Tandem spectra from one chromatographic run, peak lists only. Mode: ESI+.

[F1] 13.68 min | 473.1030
134.9977: 20 / 172.1153: 19 / 429.3106: 30 / 433.3532: 19 / 435.3204: 25 /
470.4721: 32 / 471.1034: 100 / 471.3210: 25 / 471.4605: 22 / 473.1041: 76

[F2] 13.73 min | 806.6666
146.9830: 9 / 150.1278: 34 / 172.1145: 7 / 388.3503: 13 / 441.2984: 100 /
442.3011: 34 / 443.3066: 8 / 449.0444: 10 / 803.5881: 8 / 804.5624: 7

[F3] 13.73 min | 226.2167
93.0672: 12 / 95.0843: 14 / 139.9878: 9 / 143.9621: 12 / 167.1751: 9 /
184.2031: 12 / 185.2093: 14 / 210.1104: 15 / 224.1020: 13 / 226.2148: 100

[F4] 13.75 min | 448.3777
111.0083: 20 / 140.1033: 14 / 167.9948: 15 / 204.0165: 15 / 243.9387: 15 /
282.2745: 14 / 402.2793: 17 / 446.3226: 29 / 446.3791: 24 / 448.3771: 100

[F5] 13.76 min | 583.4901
150.1273: 22 / 238.0563: 7 / 264.2685: 8 / 284.2664: 5 / 367.0973: 7 /
461.3506: 6 / 462.7751: 5 / 581.4454: 8 / 581.4775: 10 / 583.4896: 100

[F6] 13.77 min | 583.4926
135.1107: 6 / 150.1259: 15 / 284.3008: 8 / 539.4628: 7 / 540.5266: 8 /
545.4757: 6 / 581.4175: 11 / 581.4802: 10 / 581.5765: 7 / 583.4890: 100

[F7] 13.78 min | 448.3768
135.0012: 17 / 193.0754: 27 / 350.2787: 26 / 389.3876: 18 / 403.2780: 20 /
404.2897: 21 / 405.3099: 28 / 446.3307: 35 / 446.3628: 18 / 448.3750: 100

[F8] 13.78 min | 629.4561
150.1274: 36 / 173.0783: 16 / 321.1751: 8 / 560.5002: 100 / 561.5005: 43 /
587.5114: 8 / 626.4171: 11 / 626.5188: 9 / 627.4377: 33 / 629.4523: 61

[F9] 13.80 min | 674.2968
150.1263: 30 / 172.1138: 27 / 217.1033: 100 / 218.1087: 18 / 250.1225: 14 /
282.0959: 27 / 314.0686: 69 / 379.1559: 15 / 470.2140: 15 / 674.2902: 49

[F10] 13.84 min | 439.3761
123.1165: 2 / 235.1606: 2 / 402.0122: 2 / 411.3594: 3 / 419.3211: 3 /
437.2416: 4 / 437.2802: 2 / 437.3340: 7 / 437.3723: 2 / 439.3751: 100

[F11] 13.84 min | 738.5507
150.1283: 21 / 164.0075: 9 / 173.0804: 11 / 200.9554: 6 / 735.4869: 7 /
735.6014: 9 / 736.4913: 5 / 736.5990: 10 / 736.9923: 11 / 738.5488: 100

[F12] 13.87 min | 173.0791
118.0661: 10 / 135.1001: 7 / 145.0748: 5 / 158.9721: 7 / 159.1026: 10 /
160.1184: 7 / 173.0782: 100

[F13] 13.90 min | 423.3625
151.1483: 45 / 197.1389: 59 / 221.1238: 43 / 337.2937: 42 / 405.3519: 41 /
406.3578: 40 / 407.3554: 41 / 421.2298: 79 / 421.2596: 51 / 421.3429: 100

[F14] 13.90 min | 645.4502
135.1052: 21 / 150.1299: 83 / 173.0759: 21 / 339.1996: 27 / 355.1861: 21 /
359.2186: 100 / 360.2297: 22 / 643.4371: 28 / 643.5304: 26 / 645.4474: 80

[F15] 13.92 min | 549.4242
140.1420: 39 / 150.1277: 73 / 298.3449: 32 / 510.2470: 48 / 511.2364: 25 /
546.4788: 27 / 546.4955: 27 / 547.4324: 49 / 547.4955: 28 / 549.4245: 100

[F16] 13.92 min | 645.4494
150.1259: 57 / 172.1151: 33 / 264.2704: 28 / 359.2196: 52 / 527.3983: 28 /
642.4392: 51 / 643.4338: 68 / 643.4875: 49 / 643.5916: 31 / 645.4457: 100

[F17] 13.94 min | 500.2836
150.1280: 26 / 226.9520: 34 / 457.3557: 18 / 459.3247: 33 / 461.3401: 100 /
462.3408: 40 / 463.3528: 21 / 497.3742: 17 / 498.4984: 17 / 500.2811: 45

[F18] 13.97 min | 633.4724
150.1288: 68 / 207.2043: 13 / 226.9478: 15 / 273.0942: 13 / 513.4160: 13 /
571.4629: 14 / 630.4480: 32 / 631.4669: 100 / 631.5903: 24 / 633.4693: 69

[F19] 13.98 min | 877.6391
116.0529: 7 / 150.1274: 23 / 216.9171: 9 / 471.1184: 8 / 564.8974: 8 /
844.0567: 8 / 873.6737: 8 / 874.6962: 8 / 875.6290: 10 / 877.6379: 100

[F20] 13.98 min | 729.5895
150.1297: 92 / 172.1142: 28 / 204.0852: 19 / 691.5376: 17 / 725.5862: 20 /
727.4066: 18 / 727.4763: 47 / 727.5649: 19 / 727.6917: 16 / 729.5911: 100

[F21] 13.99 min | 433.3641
117.0691: 9 / 158.0975: 14 / 167.9963: 13 / 172.1117: 10 / 226.9484: 16 /
373.3466: 10 / 393.3029: 9 / 394.3242: 11 / 431.3271: 24 / 433.3635: 100

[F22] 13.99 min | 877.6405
150.1274: 12 / 217.1015: 12 / 425.1524: 9 / 449.3790: 10 / 471.1031: 9 /
873.6424: 12 / 874.4902: 10 / 874.5958: 13 / 875.6240: 14 / 877.6362: 100

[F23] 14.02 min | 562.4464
136.1095: 20 / 150.1275: 43 / 281.1729: 19 / 282.2791: 100 / 300.2857: 38 /
310.3073: 68 / 328.3200: 51 / 559.4897: 15 / 560.5097: 35 / 562.4454: 93

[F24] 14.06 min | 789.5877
150.1285: 17 / 158.9657: 5 / 173.0775: 4 / 217.1013: 8 / 226.9501: 6 /
751.6061: 4 / 786.5779: 5 / 787.5922: 9 / 788.0258: 5 / 789.5829: 100

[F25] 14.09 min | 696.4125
150.1290: 32 / 172.1142: 10 / 321.2290: 16 / 323.2213: 8 / 459.3217: 100 /
460.3250: 30 / 488.1859: 8 / 655.4886: 10 / 694.6122: 12 / 696.4078: 10

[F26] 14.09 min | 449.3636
127.1480: 13 / 175.1130: 14 / 204.1843: 14 / 243.9574: 12 / 281.2154: 37 /
407.3241: 18 / 446.3720: 17 / 447.3098: 11 / 447.3577: 26 / 449.3619: 100

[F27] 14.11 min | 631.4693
150.1271: 100 / 205.9864: 14 / 343.2398: 12 / 573.4499: 12 / 627.4240: 15 /
629.3793: 15 / 629.4494: 73 / 629.5466: 15 / 629.5920: 15 / 631.4674: 78

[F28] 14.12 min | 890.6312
136.1180: 13 / 150.1248: 25 / 151.1301: 21 / 173.0727: 13 / 294.9365: 17 /
461.3036: 14 / 822.6407: 100 / 823.6432: 48 / 887.7060: 15 / 888.6985: 26

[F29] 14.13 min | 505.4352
228.2294: 5 / 284.2962: 9 / 310.3089: 10 / 461.3383: 11 / 463.3523: 22 /
464.3546: 9 / 465.3679: 6 / 503.3550: 6 / 503.4348: 7 / 505.4335: 100

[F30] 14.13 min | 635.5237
133.0979: 17 / 150.1265: 58 / 632.4610: 22 / 632.5171: 16 / 632.5974: 17 /
633.4429: 36 / 633.4774: 46 / 633.5176: 19 / 633.6147: 17 / 635.5197: 100

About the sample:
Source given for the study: mixed oral bacterial isolates
Instrument: maXis
Material: biofilm extract
Title: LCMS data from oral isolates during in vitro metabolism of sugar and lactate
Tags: oral bacteria
